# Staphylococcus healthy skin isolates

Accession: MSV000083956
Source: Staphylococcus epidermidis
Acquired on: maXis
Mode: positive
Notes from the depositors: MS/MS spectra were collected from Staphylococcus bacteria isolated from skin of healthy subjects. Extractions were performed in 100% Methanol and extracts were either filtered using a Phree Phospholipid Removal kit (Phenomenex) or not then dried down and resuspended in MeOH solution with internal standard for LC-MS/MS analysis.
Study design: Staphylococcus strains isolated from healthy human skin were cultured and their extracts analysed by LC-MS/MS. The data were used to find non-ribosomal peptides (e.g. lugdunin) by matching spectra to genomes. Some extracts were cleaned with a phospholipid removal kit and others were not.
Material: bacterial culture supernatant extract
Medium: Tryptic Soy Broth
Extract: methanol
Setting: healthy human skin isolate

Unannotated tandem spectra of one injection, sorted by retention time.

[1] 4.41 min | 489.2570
# VERY STRONG [above 60% of base peak]
229.1551
# STRONG [25-60%]
230.1564
# MEDIUM [5-25%]
87.1038	95.0002	120.0793	160.1131	211.1406	221.0713	224.1079	229.1086	231.0904	238.0310	245.1263	263.1379	268.1334	270.0874	286.1824	323.1704	351.1558	383.2199	399.2093	400.2089

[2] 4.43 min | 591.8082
# VERY STRONG [above 60% of base peak]
245.1140
# MEDIUM [5-25%]
116.0406	116.0676	157.0754	164.0421	172.1466	218.1110	227.1030	229.1591	244.1229	276.0835	282.2018	283.1251	342.1533	346.1597	347.1814	356.1609	373.1725	375.1980	377.1872	491.2139	555.3200

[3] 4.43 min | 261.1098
# VERY STRONG [above 60% of base peak]
261.1067
# MEDIUM [5-25%]
143.1156	183.1394	185.1213	191.1551	233.1668	245.0714	259.1438

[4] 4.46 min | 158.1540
# VERY STRONG [above 60% of base peak]
158.1571
# MEDIUM [5-25%]
102.0912	107.0159	112.0587	147.9749

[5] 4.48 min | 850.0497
# VERY STRONG [above 60% of base peak]
807.9956
# STRONG [25-60%]
850.0439
# MEDIUM [5-25%]
167.9404	188.0820	229.1501	238.9536	245.1112	255.1387	265.0623	300.1537	310.1105	389.9885	395.1520	405.1483	472.3088	473.2887	549.3745	675.9311	675.9793	775.8391	807.8804	809.0128

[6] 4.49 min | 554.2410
# VERY STRONG [above 60% of base peak]
292.1062
# STRONG [25-60%]
264.1115
# MEDIUM [5-25%]
213.0508	229.1566	230.1091	245.1201	293.1111	308.1378
# WEAK [below 5%]
309.1446	552.3803

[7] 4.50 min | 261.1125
# VERY STRONG [above 60% of base peak]
261.1153
# MEDIUM [5-25%]
219.0331	219.1098	227.0675	239.0234
# WEAK [below 5%]
244.1478

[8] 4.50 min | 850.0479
# VERY STRONG [above 60% of base peak]
807.9954	850.0511
# MEDIUM [5-25%]
120.0817	229.1527	244.1332	245.1248	263.1298	280.1611	296.2015	299.9196	344.1816	358.9272	368.1426	431.9436	563.9690	584.3056	675.9703	676.0033	676.9843	808.9158	808.9682	809.0156

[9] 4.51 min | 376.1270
# VERY STRONG [above 60% of base peak]
330.1173	376.1265
# STRONG [25-60%]
185.0723
# MEDIUM [5-25%]
115.0895	126.0522	164.0782	167.0383	167.0838	168.0612	181.0238	183.0611	185.0559	195.0511	213.0544	216.0967	224.0811	243.2176	244.1653	261.1287	299.1206	331.1287	359.1903

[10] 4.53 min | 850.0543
# VERY STRONG [above 60% of base peak]
807.9993
# STRONG [25-60%]
850.0536
# MEDIUM [5-25%]
146.0900	212.1350	215.1341	245.1086	248.9061	261.2111	289.1133	308.1880	311.1011	319.9281	339.9402	351.2261	455.2845	542.0714	543.9540	556.1000	563.9657	675.9612	720.3463	809.0078

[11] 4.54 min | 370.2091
# VERY STRONG [above 60% of base peak]
229.1544	273.1344
# STRONG [25-60%]
301.1274
# MEDIUM [5-25%]
132.1031	160.0495	178.0596	183.1435	184.1513	188.0458	206.0526	211.1427	230.1577	274.1395	302.1342

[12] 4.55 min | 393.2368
# VERY STRONG [above 60% of base peak]
393.2365
# STRONG [25-60%]
247.1844
# MEDIUM [5-25%]
111.0426	117.0792	159.1212	169.0960	184.1057	189.0527	219.1778	229.1575	243.1066	246.1635	262.0694	263.0707	285.1578	331.7656	335.1053	336.4062	353.1623	354.1141	359.1834	391.1545

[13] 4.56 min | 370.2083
# VERY STRONG [above 60% of base peak]
229.1518	273.1331	301.1316
# MEDIUM [5-25%]
132.0979	160.0505	170.0597	178.0372	183.1503	184.1125	188.0479	206.0256	206.0518	211.1458	229.0912	230.1560	273.0868	274.0881	274.1347	311.0143
# WEAK [below 5%]
183.1309	253.1918	360.7162

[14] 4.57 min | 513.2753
# VERY STRONG [above 60% of base peak]
245.1106
# STRONG [25-60%]
86.0930	109.0816	142.1550	171.1461	217.1346	246.1212	328.2379	414.2130
# MEDIUM [5-25%]
84.0526	116.0630	170.1104	188.0314	190.9669	218.1430	230.1146	244.1243	259.0860	311.0881	340.1930	486.2773	511.2705

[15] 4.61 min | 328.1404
# VERY STRONG [above 60% of base peak]
244.1307	268.1260
# STRONG [25-60%]
185.1684	201.0914	208.1013	232.1106	269.1628	298.1372
# MEDIUM [5-25%]
186.1666	197.1379	212.1679	222.1053	223.1179	227.0793	229.0998	244.0999	259.0915	280.1232	290.2075	296.1426	311.1315	328.1373

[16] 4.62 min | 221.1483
# VERY STRONG [above 60% of base peak]
221.1511
# MEDIUM [5-25%]
95.0760	195.1764	202.1266	203.1069

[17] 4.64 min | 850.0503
# VERY STRONG [above 60% of base peak]
808.0005
# STRONG [25-60%]
850.0453
# MEDIUM [5-25%]
252.1477	265.1355	276.9669	312.1974	319.9387	341.1870	342.1461	375.1760	437.2336	473.2759	505.2897	509.0428	512.1924	551.2316	583.3157	583.9844	636.9636	672.2162	675.9683	753.2957

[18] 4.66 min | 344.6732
# VERY STRONG [above 60% of base peak]
116.0712
# STRONG [25-60%]
335.1463
# MEDIUM [5-25%]
87.0594	211.1419	213.0535	222.0213	222.0629	223.0724	227.0236	229.1242	229.1533	230.1707	240.0725	249.0682	259.1274	268.0681	329.1935	330.1465	336.1529
# WEAK [below 5%]
173.1300	311.1799	343.1370

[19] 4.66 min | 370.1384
# VERY STRONG [above 60% of base peak]
324.1302	370.1406
# STRONG [25-60%]
185.0661	256.0669	278.1230	325.1409	352.1240
# MEDIUM [5-25%]
118.0853	132.1062	136.0732	193.0721	215.1860	222.0967	238.0630	256.1788	261.1926	276.2436	301.1186	306.0908	319.0045	326.1309	355.2340

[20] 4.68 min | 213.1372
# VERY STRONG [above 60% of base peak]
213.1373
# MEDIUM [5-25%]
97.0644	122.0833	168.1416	207.1188	211.1437
# WEAK [below 5%]
87.1018	105.0307	136.9753	151.1486	170.0952	170.9939	183.9119	184.0725

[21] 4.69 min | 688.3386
# VERY STRONG [above 60% of base peak]
229.1586	326.2086	363.1431
# STRONG [25-60%]
183.1507	198.1236	214.0820	217.0546	231.1188	269.0779	288.1264	326.2380	335.1447	336.1531	356.1230	440.2505	440.2889	441.2539	470.2009	509.1726	525.2023	573.2914	686.3470

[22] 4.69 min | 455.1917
# VERY STRONG [above 60% of base peak]
280.1351	308.1355
# STRONG [25-60%]
229.1542	245.0773
# MEDIUM [5-25%]
98.9248	165.1236	185.0688	212.0944	216.1295	233.0828	236.0764	239.0803	246.0845	249.1531	254.0724	269.0967	280.0756	289.1020	344.1848	353.1709	438.2350	453.2350

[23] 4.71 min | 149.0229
# VERY STRONG [above 60% of base peak]
149.0255
# MEDIUM [5-25%]
86.0602	105.9696

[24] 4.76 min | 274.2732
# VERY STRONG [above 60% of base peak]
105.0563	141.0931	193.0950	228.0652	233.1309	241.1583	252.1289
# STRONG [25-60%]
139.0951	216.0195	244.8972
# MEDIUM [5-25%]
105.0170

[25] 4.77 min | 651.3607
# VERY STRONG [above 60% of base peak]
211.1458	229.1579	244.1294
# STRONG [25-60%]
183.1532	199.1403	226.1145	232.0802	277.1541	298.1513	326.1513	326.2159
# MEDIUM [5-25%]
183.0775	197.1298	213.0746	214.1273	229.0302	239.2080	264.1785	299.1710	333.3098	374.2217	536.2787

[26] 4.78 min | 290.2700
# VERY STRONG [above 60% of base peak]
116.0710	242.2507	248.0757
# STRONG [25-60%]
195.1475	231.1265	249.1824	251.1566	251.2402
# MEDIUM [5-25%]
216.1627	216.8950	232.2258	232.2746	251.0098

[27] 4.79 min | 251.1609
# VERY STRONG [above 60% of base peak]
251.1593
# MEDIUM [5-25%]
98.0670	156.9918	205.1622

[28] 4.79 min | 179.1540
# VERY STRONG [above 60% of base peak]
179.1524
# STRONG [25-60%]
179.1036
# MEDIUM [5-25%]
178.0905

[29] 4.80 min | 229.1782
# VERY STRONG [above 60% of base peak]
95.0850	182.0798
# STRONG [25-60%]
101.0954	108.0310	165.1629	181.0964	191.1507	211.0980	213.1055
# MEDIUM [5-25%]
183.1202

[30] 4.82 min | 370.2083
# VERY STRONG [above 60% of base peak]
229.1531
# STRONG [25-60%]
273.1341	301.1274
# MEDIUM [5-25%]
132.0986	183.1489	211.1444	230.1566	231.1263	274.1337
# WEAK [below 5%]
302.1265

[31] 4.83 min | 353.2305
# VERY STRONG [above 60% of base peak]
215.0959	266.1266	289.1085	293.0039	294.1487	334.8364	351.1829
# STRONG [25-60%]
120.0625	312.1342	315.2415	323.2297

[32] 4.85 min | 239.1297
# VERY STRONG [above 60% of base peak]
239.1269
# STRONG [25-60%]
163.0697
# MEDIUM [5-25%]
95.0899	164.0710
# WEAK [below 5%]
140.9160

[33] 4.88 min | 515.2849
# VERY STRONG [above 60% of base peak]
245.1152
# STRONG [25-60%]
208.1071	227.1043	269.1294	287.1333	384.2303
# MEDIUM [5-25%]
112.1029	116.0676	171.1501	183.1529	199.1484	216.1187	224.0804	237.1381	264.1645	285.1116	342.1563	342.1883	389.2290	410.9533	512.2796	513.2490

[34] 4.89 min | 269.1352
# VERY STRONG [above 60% of base peak]
269.1332
# MEDIUM [5-25%]
137.1417	190.0861	192.1347	205.1206	224.0680	249.1860	250.1588	252.0536	267.1440	267.1843
# WEAK [below 5%]
195.1001	233.1971	266.8875

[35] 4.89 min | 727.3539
# VERY STRONG [above 60% of base peak]
261.0771	326.2070	374.1584
# STRONG [25-60%]
211.1455	402.1586	612.2946	613.2902
# MEDIUM [5-25%]
183.1298	183.1511	184.1481	211.1055	212.1383	229.1554	289.0692	307.0923	326.1570	327.2155	340.1833	375.1870	585.3091	612.1223	614.2905

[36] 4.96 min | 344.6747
# VERY STRONG [above 60% of base peak]
116.0709	268.0708	335.1473
# MEDIUM [5-25%]
86.0993	105.0318	117.0743	163.1259	181.1709	183.1425	184.1552	194.1172	234.1371	250.0575	267.0891	269.0744	271.1090	279.2038	336.1421	337.1444
# WEAK [below 5%]
191.1414	209.0916	251.0898

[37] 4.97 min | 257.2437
# VERY STRONG [above 60% of base peak]
86.0966	132.1046
# STRONG [25-60%]
197.1295	212.1958
# MEDIUM [5-25%]
109.1001	125.1037	127.0984	127.1117	132.0829	135.0919	144.0522	179.1017	196.9664	197.0866	213.0200	234.0741	240.1927	241.1958

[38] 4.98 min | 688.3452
# VERY STRONG [above 60% of base peak]
326.2073	573.2799
# STRONG [25-60%]
183.1458	211.1457	268.0703	335.1425	363.1479	688.3454
# MEDIUM [5-25%]
136.0736	211.1224	229.1512	250.0622	269.0620	279.0824	326.1444	327.2100	336.1525	364.1458	440.2443	460.1930	573.2377	574.2589

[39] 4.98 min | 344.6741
# VERY STRONG [above 60% of base peak]
116.0698	335.1468
# STRONG [25-60%]
105.0370	268.0639
# MEDIUM [5-25%]
117.0723	127.0987	141.1092	174.9475	183.1311	188.1137	199.1700	207.1491	209.1327	211.1384	231.1195	250.0657	265.1089	267.0778	269.0774	279.2199	291.0483	320.1856

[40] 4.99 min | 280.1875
# VERY STRONG [above 60% of base peak]
280.1836
# MEDIUM [5-25%]
105.0717	124.1204	154.9384	223.1322
# WEAK [below 5%]
278.1955

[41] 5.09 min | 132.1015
# VERY STRONG [above 60% of base peak]
132.1035
# STRONG [25-60%]
86.0943
# MEDIUM [5-25%]
86.0648	87.1020

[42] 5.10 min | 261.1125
# VERY STRONG [above 60% of base peak]
165.1587	190.9705	203.0359	203.0839	248.1998
# STRONG [25-60%]
239.0129	244.1332

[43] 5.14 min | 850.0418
# VERY STRONG [above 60% of base peak]
807.9978
# STRONG [25-60%]
675.9763	850.0493
# MEDIUM [5-25%]
164.9572	175.9827	226.9147	245.9276	254.9648	297.9265	317.9264	360.9500	392.9359	395.2713	425.1051	462.7893	541.9019	627.9409	635.9827	648.2311	655.9656	808.9812	809.0342

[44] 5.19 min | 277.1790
# VERY STRONG [above 60% of base peak]
277.1767
# MEDIUM [5-25%]
196.1180	211.1077	219.1326	223.0786	230.1330	240.1432	248.9035	259.1003

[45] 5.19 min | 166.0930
# VERY STRONG [above 60% of base peak]
95.0500
# STRONG [25-60%]
121.0230	143.9953	144.0251	144.9888
# MEDIUM [5-25%]
84.9616	120.9760

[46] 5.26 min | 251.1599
# VERY STRONG [above 60% of base peak]
251.1565
# MEDIUM [5-25%]
158.0308

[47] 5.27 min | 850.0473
# VERY STRONG [above 60% of base peak]
807.9965	850.0496
# STRONG [25-60%]
563.9738
# MEDIUM [5-25%]
183.0769	206.0928	212.9084	228.9085	245.9187	299.9283	335.2024	384.1578	426.2691	439.1671	451.9474	543.9454	636.9534	675.9704	683.7838	740.2181	808.9807	809.0248	847.3832

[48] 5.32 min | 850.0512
# VERY STRONG [above 60% of base peak]
807.9981
# MEDIUM [5-25%]
155.9862	216.9534	227.9337	245.9376	254.9573	353.1718	368.9766	391.9250	451.8268	503.9454	543.9567	558.7404	563.9607	655.9606	675.9696	696.0033	807.9277	809.0176	809.0498	815.5842	850.0586

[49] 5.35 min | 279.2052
# VERY STRONG [above 60% of base peak]
279.2056
# MEDIUM [5-25%]
247.1766
# WEAK [below 5%]
107.0845	116.0630	136.0970	163.1234	173.1399	187.0255	189.0886	219.1132	237.1044	239.0242	247.1321	249.1718	264.2232	277.2172

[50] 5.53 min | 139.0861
# VERY STRONG [above 60% of base peak]
139.0845
# MEDIUM [5-25%]
117.9902

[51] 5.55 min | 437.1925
# VERY STRONG [above 60% of base peak]
437.1902
# MEDIUM [5-25%]
241.0241	243.0015	245.0977	276.1578	300.2608	307.1248	376.1635	420.1358	421.2693

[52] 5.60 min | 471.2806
# VERY STRONG [above 60% of base peak]
299.2591
# MEDIUM [5-25%]
155.0042	199.1811	243.2180	247.0642	261.0773	267.0448	284.1613	299.1791	300.2586	372.1388	372.1913	412.9050	435.2352	436.2574	453.1195	468.3018	469.2831

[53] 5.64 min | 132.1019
# VERY STRONG [above 60% of base peak]
132.1022
# STRONG [25-60%]
86.0907

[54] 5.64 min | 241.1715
# VERY STRONG [above 60% of base peak]
241.1730
# MEDIUM [5-25%]
169.0749
# WEAK [below 5%]
117.1466

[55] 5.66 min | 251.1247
# VERY STRONG [above 60% of base peak]
251.1268
# MEDIUM [5-25%]
156.9961	177.0581	180.1001	189.1635
# WEAK [below 5%]
245.0794

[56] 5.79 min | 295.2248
# VERY STRONG [above 60% of base peak]
295.2279
# MEDIUM [5-25%]
149.1301	155.1004	161.1309	199.0609	221.1163	222.1133	245.0635
# WEAK [below 5%]
266.8598

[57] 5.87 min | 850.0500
# VERY STRONG [above 60% of base peak]
808.0028
# STRONG [25-60%]
808.9875
# MEDIUM [5-25%]
165.9447	245.9300	287.9691	295.2199	298.1980	327.1614	332.7287	362.7537	412.9501	460.9792	520.8145	523.9452	559.2853	563.9554	618.0975	675.9800	676.9819	695.9551	810.0176	850.0529

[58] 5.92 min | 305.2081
# VERY STRONG [above 60% of base peak]
305.2092
# MEDIUM [5-25%]
95.0883	181.0689	211.0193

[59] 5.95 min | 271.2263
# VERY STRONG [above 60% of base peak]
87.0824	103.0696	109.0993	121.0985	217.0983	217.1851	225.2237	251.2340	255.2038
# STRONG [25-60%]
169.0826	193.2040	211.1406	213.9481	234.1979	235.2037
# MEDIUM [5-25%]
230.8721

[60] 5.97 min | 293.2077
# VERY STRONG [above 60% of base peak]
221.1128
# STRONG [25-60%]
116.0973	164.9272	179.1094	221.0702	233.0743	250.1130	250.1260	259.2096	270.8387	275.1772	277.1772	291.1606	291.1936
# MEDIUM [5-25%]
258.8847	272.0175

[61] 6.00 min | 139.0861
# VERY STRONG [above 60% of base peak]
139.0823
# MEDIUM [5-25%]
98.9815	119.9995	120.0149	121.0782

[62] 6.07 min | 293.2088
# VERY STRONG [above 60% of base peak]
293.2047
# MEDIUM [5-25%]
84.0831	207.0984	251.1069	277.1843
# WEAK [below 5%]
195.1030

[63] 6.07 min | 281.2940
# VERY STRONG [above 60% of base peak]
281.2907
# MEDIUM [5-25%]
189.1512	213.0691	239.0372	277.7325	278.0632
# WEAK [below 5%]
167.0609	220.9618
